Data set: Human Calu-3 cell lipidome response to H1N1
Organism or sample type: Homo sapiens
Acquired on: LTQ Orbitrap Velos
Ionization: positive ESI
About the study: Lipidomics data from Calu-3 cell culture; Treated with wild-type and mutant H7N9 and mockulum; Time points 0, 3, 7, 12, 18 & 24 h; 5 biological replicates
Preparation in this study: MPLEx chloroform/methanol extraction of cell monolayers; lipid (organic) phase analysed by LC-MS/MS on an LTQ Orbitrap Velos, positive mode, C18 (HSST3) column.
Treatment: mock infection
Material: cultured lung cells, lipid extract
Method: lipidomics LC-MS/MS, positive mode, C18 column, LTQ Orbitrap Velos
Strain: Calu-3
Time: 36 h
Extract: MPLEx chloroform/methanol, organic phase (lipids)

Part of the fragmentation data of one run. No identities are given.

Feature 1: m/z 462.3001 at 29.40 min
120.982 15
121.978 3
125.000 3
137.001 32
138.993 25
148.988 4
162.009 100
163.004 39
178.027 77
179.035 56
179.995 2
184.073 3

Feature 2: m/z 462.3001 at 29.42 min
120.886 1
122.011 2
136.964 19
161.950 35
162.957 1
177.136 2
177.963 100
179.004 14
183.984 1
402.295 2
403.282 2
407.300 4
412.198 1
418.722 1
419.353 1
420.130 2
421.151 8
433.520 2
444.399 14
445.245 6

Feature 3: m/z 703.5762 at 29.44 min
155.042 16
184.123 63
323.180 18
353.262 15
412.442 37
424.362 41
485.239 63
491.347 21
494.414 18
531.361 39
588.433 15
601.496 19
631.688 100
647.099 18
648.547 48
650.344 16
655.951 41
657.988 45
661.938 21
685.446 32
686.608 31
689.934 33

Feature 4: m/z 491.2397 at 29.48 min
97.101 2
109.102 1
207.975 3
208.984 4
222.977 1
223.978 8
224.979 100
263.237 2
487.209 11
489.225 39
491.240 55

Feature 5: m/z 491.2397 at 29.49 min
348.706 2
371.206 2
403.035 2
429.071 1
431.673 5
437.796 1
460.257 1
471.220 2
472.376 2
473.437 7
474.819 1
480.077 1
486.310 1
487.323 6
488.283 7
489.250 100

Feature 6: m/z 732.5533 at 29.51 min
183.991 100
236.116 15
249.015 11
293.301 16
300.222 15
367.193 16
405.046 26
447.222 36
448.275 83
531.279 15
542.393 13
572.176 18
589.688 11
608.442 18
627.498 13
672.784 46
690.908 24
691.608 33
694.532 15
696.586 31
714.022 34
714.801 23

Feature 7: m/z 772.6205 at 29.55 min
184.016 55
253.167 2
341.152 3
369.347 2
385.341 2
488.273 3
503.435 3
557.039 2
579.995 3
634.328 2
673.502 2
674.503 3
701.280 2
712.885 6
713.669 25
716.552 2
729.191 6
729.822 2
736.596 2
744.409 5
754.496 11
755.633 100

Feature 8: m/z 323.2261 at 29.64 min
91.049 5
109.146 5
149.081 7
157.043 4
167.211 5
182.974 7
183.947 4
194.109 9
209.076 7
210.988 40
213.071 9
235.111 6
247.807 5
249.284 19
253.298 5
260.124 4
265.187 8
277.116 6
280.973 10
295.305 8
305.306 100
306.058 12

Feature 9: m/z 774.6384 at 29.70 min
183.990 100
185.040 2
186.125 2
379.254 1
482.471 1
484.285 1
504.347 2
510.592 3
608.346 2
633.647 4
636.540 1
689.466 2
694.690 2
714.578 2
715.549 7
718.426 2
730.473 2
731.639 9
739.269 2
756.525 18
757.678 31
765.862 2

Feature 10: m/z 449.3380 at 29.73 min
207.230 5
243.099 100
290.165 9
307.346 12
337.240 6
351.404 7
361.044 8
362.108 9
367.104 6
378.036 5
387.369 7
389.279 17
390.332 14
391.445 19
392.343 9
403.447 5
408.270 15
417.298 34
419.203 8
431.343 74
432.334 36
433.078 7

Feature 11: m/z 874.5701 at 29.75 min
546.458 7
590.318 17
591.199 8
607.340 5
615.580 6
689.749 100
732.529 10
753.324 6
754.492 8
765.247 11
780.878 6
787.566 34
788.780 5
813.475 6
815.683 15
816.590 12
822.778 7
838.591 6
853.239 6
856.705 18
857.670 8
871.560 6

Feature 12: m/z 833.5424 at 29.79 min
106.889 3
125.000 5
151.118 2
163.111 3
184.073 100
185.076 12
219.174 13
288.803 2
422.658 2
489.236 2
500.287 3
507.749 2
512.055 2
739.513 2
746.479 6
803.883 2

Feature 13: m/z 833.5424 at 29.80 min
183.995 12
219.131 9
355.065 16
465.212 9
477.280 10
486.238 9
602.506 11
648.374 23
686.276 22
687.417 9
704.415 100
735.505 20
741.765 14
746.550 56
760.422 54
770.495 13
774.482 26
791.658 10
797.463 19
798.634 16
815.591 51
816.522 25

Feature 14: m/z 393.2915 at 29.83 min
113.096 16
148.946 58
150.029 68
151.001 40
167.049 24
168.008 19
169.064 35
239.186 16
262.087 36
263.166 18
279.061 21
280.043 100
281.225 92
290.251 12
319.324 24
333.321 12
337.115 19
348.296 19
351.214 41
352.158 43
375.210 54
376.332 21

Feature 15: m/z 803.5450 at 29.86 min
184.075 67
413.262 100
518.944 11
520.303 8
523.619 9
575.438 10
617.601 7
618.672 33
631.541 8
639.437 5
662.668 7
685.908 12
687.528 9
705.476 17
727.695 5
743.763 12
744.532 32
767.668 9
785.510 58
786.476 6
789.437 8
794.320 9

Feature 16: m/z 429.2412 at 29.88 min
98.984 100
149.045 4
176.017 1
208.953 59
317.085 2
318.923 12
341.018 10
359.027 9
370.961 2
371.954 2

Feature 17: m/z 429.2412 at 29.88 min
146.917 1
208.975 7
310.269 2
311.199 1
317.062 2
318.849 100
319.900 7
327.266 1
341.016 16
343.221 1
359.181 1
369.300 6
370.253 1
371.122 3
388.311 1
392.933 1
401.953 2
407.252 1
411.223 9
412.274 2
421.284 1
429.238 25

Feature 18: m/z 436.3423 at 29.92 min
98.984 100
125.000 44
149.023 29
179.044 6
184.073 51
210.949 23
212.946 8
226.879 6
265.133 6
360.904 6
411.839 6

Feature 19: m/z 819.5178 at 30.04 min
399.013 10
535.124 28
558.692 12
642.581 8
647.633 8
673.638 8
678.646 8
721.618 13
732.421 13
747.454 9
757.630 13
759.478 15
760.517 100
761.287 11
775.696 8
782.536 17
783.610 21
788.895 8
791.150 11
797.306 10
801.426 46
802.558 18

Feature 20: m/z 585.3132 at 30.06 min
300.936 17
311.199 6
371.311 14
402.442 6
439.497 19
440.688 7
442.720 8
458.713 6
461.399 100
490.096 7
511.617 6
523.458 19
524.666 8
525.399 7
526.509 6
527.382 11
541.372 19
542.310 6
563.043 8
566.502 27
567.407 66
576.500 14

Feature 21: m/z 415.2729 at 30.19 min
171.005 3
172.009 1
189.016 4
190.019 3
191.020 1
301.141 12
302.145 32
303.147 16
344.975 1
415.272 100

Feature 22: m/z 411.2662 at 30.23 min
211.113 2
217.047 6
226.055 2
231.142 4
269.063 2
301.139 2
329.228 5
350.402 1
351.202 6
352.176 2
355.177 100
356.015 2
368.325 2
369.237 9
393.315 4

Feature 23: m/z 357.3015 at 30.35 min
115.064 34
133.084 31
151.189 11
169.020 11
197.095 19
207.152 13
211.130 13
221.204 17
225.002 41
227.060 12
243.155 15
245.164 86
259.196 16
269.109 49
287.118 17
295.266 22
297.117 68
312.287 18
313.095 34
329.128 19
339.209 100
339.890 23

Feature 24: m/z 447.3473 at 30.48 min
99.137 7
123.164 5
141.140 18
149.035 7
192.866 6
279.159 6
289.084 72
307.207 23
335.189 21
349.245 5
359.428 5
387.365 16
389.445 9
391.155 20
399.277 6
405.283 6
406.396 6
417.737 5
429.429 73
430.329 6
431.258 27
447.353 100

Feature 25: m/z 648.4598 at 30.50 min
183.954 100
242.025 2
313.061 2
411.273 2
461.113 2
483.459 2
505.737 4
506.400 2
550.497 2
561.385 2
563.549 6
568.110 2
581.374 2
585.100 2
587.214 6
588.202 3
592.405 3
605.228 2
606.470 6
617.975 3
630.346 17
631.193 5

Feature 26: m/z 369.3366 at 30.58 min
85.079 28
147.037 9
161.133 9
189.116 6
229.135 6
233.173 12
243.160 9
257.148 7
259.272 6
267.224 28
281.086 36
285.345 23
287.181 14
309.297 16
313.195 10
325.105 4
327.059 100
328.015 4
337.165 4
339.411 24
351.314 26
360.035 7

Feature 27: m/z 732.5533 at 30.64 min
183.997 100
347.237 2
393.794 2
476.401 3
494.334 14
544.471 2
547.478 7
558.289 3
591.593 2
610.373 2
647.261 7
652.192 2
655.290 2
670.632 2
672.259 7
674.570 2
675.397 2
676.492 6
688.398 4
696.334 5
714.308 15
723.454 3

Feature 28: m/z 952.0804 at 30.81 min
287.040 12
549.612 25
580.805 10
613.316 68
614.409 13
679.588 11
688.661 16
691.619 33
692.712 11
832.564 16
864.661 10
865.640 19
866.577 13
867.336 18
875.699 11
891.150 15
892.365 16
908.685 13
916.613 14
933.503 68
934.417 24
935.152 100

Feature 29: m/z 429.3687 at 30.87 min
92.001 1
98.984 100
132.882 1
149.045 4
208.953 41
268.058 2
318.923 6
333.323 2
341.018 8
358.141 2
359.028 12
390.992 2

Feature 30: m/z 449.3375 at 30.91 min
124.923 4
161.096 5
165.030 6
191.150 4
295.222 6
305.269 4
350.104 5
361.279 6
364.090 5
365.015 4
367.224 6
389.272 25
393.073 24
405.397 9
413.318 5
417.366 12
419.458 10
421.248 10
431.285 100
432.385 21
433.130 6
434.358 4

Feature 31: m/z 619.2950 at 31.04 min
281.241 2
361.089 13
417.309 7
451.022 2
473.311 6
507.251 14
519.253 3
533.339 4
539.380 2
559.232 3
563.213 68
564.259 3
589.251 100
601.326 7
602.157 2
607.115 2
609.797 2

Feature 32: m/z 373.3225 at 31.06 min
129.114 26
169.015 25
187.077 100
188.045 20
203.062 11
212.987 11
215.068 11
227.103 44
231.116 11
233.184 10
245.192 32
260.226 20
271.893 17
276.271 17
293.238 9
311.213 13
313.216 54
313.978 9
316.292 10
355.256 71
356.991 32
367.165 12

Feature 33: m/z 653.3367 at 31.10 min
323.277 2
353.225 7
361.212 1
369.290 2
383.186 4
391.100 22
401.214 3
417.229 3
447.154 100
509.275 1
557.291 1
565.269 2
597.274 4
621.435 4
623.400 1
635.563 1
637.183 2
645.393 1

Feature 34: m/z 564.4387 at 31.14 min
167.923 8
184.070 3
224.007 3
247.987 4
280.944 3
364.210 3
467.494 3
476.092 7
477.360 16
478.948 4
503.332 100
504.371 20
505.490 6
508.382 3
520.551 3
521.453 4
529.411 4
534.271 3
545.819 7
546.644 37
547.374 86
564.446 80

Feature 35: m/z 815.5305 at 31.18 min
184.104 53
455.310 14
465.352 15
481.248 22
505.589 13
555.312 14
560.489 15
674.677 14
700.324 12
717.501 30
730.583 16
748.178 12
752.431 18
755.676 29
756.623 67
759.484 15
770.509 16
772.568 16
777.385 17
779.580 12
797.573 100
798.509 59

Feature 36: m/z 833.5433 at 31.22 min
183.971 2
219.185 3
337.063 1
486.186 2
554.469 1
592.225 95
592.968 3
615.447 3
648.253 100
649.256 2
702.446 1
704.259 41
745.933 2
746.635 9
748.376 2
759.890 2
762.122 1
773.024 2
773.658 1
774.658 2
790.286 2
815.541 7

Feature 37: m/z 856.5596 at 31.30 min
184.045 100
572.247 23
620.523 11
637.201 10
638.424 54
666.296 10
673.554 14
715.425 14
740.251 16
769.541 84
771.414 49
772.485 10
796.797 18
797.642 18
798.746 14
800.448 29
810.646 17
813.725 27
820.449 20
838.586 66
846.824 12
851.057 11

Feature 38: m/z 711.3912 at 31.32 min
529.030 23
539.507 16
547.289 14
549.835 14
551.497 13
563.747 35
565.654 19
587.669 19
591.763 21
604.821 13
608.496 16
623.078 13
626.114 55
647.827 17
650.107 13
651.300 42
652.593 33
667.444 33
673.289 16
675.378 32
681.540 13
693.254 100

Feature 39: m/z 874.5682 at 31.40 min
590.222 6
686.989 4
689.760 100
699.526 4
702.769 6
703.653 4
715.314 5
754.568 16
760.450 6
787.503 30
789.033 10
813.774 4
814.588 7
815.561 30
816.664 9
832.305 4
837.083 6
838.565 7
855.908 7
856.638 36
857.475 14
862.549 5

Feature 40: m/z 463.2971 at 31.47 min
95.086 23
122.834 14
139.076 25
151.931 14
193.943 15
445.366 24
463.300 100

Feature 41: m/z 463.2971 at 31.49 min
125.136 4
184.049 6
241.229 4
314.759 3
357.102 3
375.354 6
377.946 7
385.707 4
391.405 4
393.471 3
403.335 15
404.193 9
405.051 7
407.164 17
417.358 6
418.862 9
420.453 6
421.355 5
427.219 7
434.314 4
445.336 100
446.365 32

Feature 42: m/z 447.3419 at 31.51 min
85.081 12
135.080 8
141.131 53
159.072 6
177.039 6
215.095 7
220.186 8
228.107 48
229.075 51
241.090 27
242.284 10
289.177 56
307.221 38
313.303 11
335.126 11
387.286 12
391.247 43
402.894 6
429.393 78
430.192 27
431.186 36
432.332 100

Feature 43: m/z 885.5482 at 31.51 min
102.051 2
109.864 2
115.945 2
131.998 2
135.841 2
145.075 2
184.073 100
185.077 8
211.019 2
227.201 14
228.204 3
258.978 2
267.211 4
283.020 3
285.220 9
341.248 16
341.306 10
346.268 2
501.495 2
625.518 5

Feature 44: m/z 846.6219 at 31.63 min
184.056 12
565.987 10
648.715 6
661.683 67
663.674 12
669.563 8
670.784 6
674.672 7
679.544 8
722.497 6
725.592 8
748.797 12
759.534 28
761.650 9
783.462 7
786.443 22
787.782 33
788.658 7
810.629 8
827.981 6
828.678 100
829.576 11

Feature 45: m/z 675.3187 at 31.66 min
184.073 7
185.077 1
367.203 1
407.196 2
469.152 10
619.246 1
675.318 100

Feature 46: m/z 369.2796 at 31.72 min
85.111 16
147.047 12
161.106 12
203.218 13
217.220 9
229.155 12
233.266 18
243.164 21
257.286 15
259.289 13
267.273 21
273.320 12
281.068 34
285.261 10
287.268 23
295.171 8
309.186 10
313.151 28
324.343 58
327.086 100
351.203 42
352.239 11

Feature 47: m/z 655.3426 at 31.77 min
297.246 1
475.670 1
504.267 1
541.755 1
543.302 3
571.217 1
598.251 23
599.286 100
600.311 2
623.346 4
636.817 1

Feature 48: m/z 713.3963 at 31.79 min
344.169 17
458.258 27
463.258 18
551.825 29
614.696 22
615.540 20
624.368 20
625.727 17
627.743 24
632.293 18
639.292 18
650.430 28
653.628 82
654.489 72
655.437 24
669.134 43
670.879 30
694.653 74
695.462 100
696.386 35
703.950 35
710.949 18

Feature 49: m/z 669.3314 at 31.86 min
369.137 5
557.212 8
613.299 100
614.336 3
650.628 1
651.403 1

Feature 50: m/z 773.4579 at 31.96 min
184.024 100
185.100 11
513.339 7
539.517 7
568.573 7
590.517 18
675.540 25
686.457 7
692.822 7
713.504 16
714.455 45
715.428 35
717.736 19
729.441 11
730.593 26
732.536 7
738.437 9
745.441 11
750.187 10
751.702 13
755.573 63
764.831 14

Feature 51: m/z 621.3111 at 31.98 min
307.134 1
321.149 1
363.178 3
373.118 1
377.093 3
453.203 5
509.206 21
565.268 100
566.121 2
591.360 2
603.396 1

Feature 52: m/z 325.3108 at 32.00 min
95.092 9
97.127 14
109.141 8
123.160 12
137.134 12
189.136 8
227.128 9
233.200 23
235.282 15
237.038 8
239.295 8
251.190 19
253.319 22
257.204 55
265.062 42
267.162 15
269.299 20
279.223 15
281.050 8
289.340 18
307.263 100
308.300 10

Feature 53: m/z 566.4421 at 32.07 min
104.107 86
105.110 24
117.010 100
118.013 13
147.020 26
165.030 8
184.073 16
251.045 10
307.108 14
308.113 17
321.029 21
322.031 13
363.172 11
364.174 27
377.090 14
378.095 12
398.066 10
454.124 13
480.178 14
510.187 42
536.245 10
566.447 28

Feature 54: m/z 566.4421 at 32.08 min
308.141 3
364.298 3
369.431 39
372.189 4
397.341 3
412.387 5
436.253 3
454.187 4
479.371 5
481.121 4
505.354 7
506.150 5
507.208 5
508.398 5
509.310 19
510.200 100
511.145 11
530.558 6
536.350 10
547.914 9
548.524 23
549.454 18

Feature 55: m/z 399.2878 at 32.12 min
147.032 1
198.964 13
203.142 2
233.167 2
251.082 1
255.183 10
267.104 2
269.151 4
273.150 3
285.328 1
287.084 3
289.171 2
299.098 100
311.287 1
339.035 3
343.116 2
353.397 1
355.138 2
363.344 1
371.304 2
381.318 35
382.316 3

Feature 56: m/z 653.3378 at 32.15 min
149.040 2
178.985 3
363.147 6
377.151 4
419.280 3
433.295 5
485.244 1
489.346 5
509.197 8
527.326 7
535.288 2
541.232 6
545.353 1
557.371 15
565.278 44
575.358 15
591.312 3
597.279 19
621.295 100
622.002 3
623.371 2
635.452 2

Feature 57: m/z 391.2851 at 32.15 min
113.100 22
148.977 88
149.851 1
166.986 16
233.000 1
247.064 13
251.064 2
260.981 23
275.109 15
279.107 100

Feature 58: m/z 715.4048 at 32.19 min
537.249 2
557.339 2
603.362 11
619.357 3
655.617 4
656.443 2
659.333 100
660.207 3
685.356 3
696.486 2
697.438 3

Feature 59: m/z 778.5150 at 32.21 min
133.175 2
152.007 11
184.073 100
185.077 9
186.077 4
191.142 2
201.800 2
202.882 2
213.124 3
219.175 7
241.155 3
246.178 2
247.234 2
269.943 2
313.697 2
342.142 16
370.174 16
379.427 2
398.351 2
426.823 2
560.308 18
588.337 4

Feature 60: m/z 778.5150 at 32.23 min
180.172 4
184.045 23
219.136 6
342.154 20
370.236 28
464.475 4
478.199 5
494.340 4
560.264 100
562.501 4
588.547 36
592.856 4
595.553 7
637.658 7
655.601 8
718.306 7
719.635 9
735.540 8
736.640 6
742.286 8
760.712 20
769.741 6

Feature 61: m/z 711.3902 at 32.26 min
223.076 4
291.260 6
311.308 5
458.341 5
565.433 5
570.634 7
591.719 10
606.051 5
612.355 10
613.738 12
614.787 7
626.510 13
635.925 5
637.444 5
651.303 12
653.202 100
654.016 10
655.341 8
681.274 7
693.238 26
694.326 6
702.706 9

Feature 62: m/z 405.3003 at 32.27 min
99.061 30
113.084 21
127.147 39
141.092 52
148.978 18
247.042 100
261.145 61
265.179 17
275.222 35
279.149 7
289.054 94
293.151 7
303.183 8
307.284 15
317.659 6
345.043 10
347.346 7
349.413 7
363.183 6
369.226 12
387.264 65
405.304 87

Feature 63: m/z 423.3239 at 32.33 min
261.292 3
291.182 3
293.120 4
296.972 5
305.227 4
311.144 8
335.163 4
338.027 4
348.845 6
361.276 4
363.289 29
364.192 10
365.211 7
367.297 13
377.285 7
378.296 6
379.296 6
381.426 6
387.319 11
405.273 100
406.300 23
414.847 26
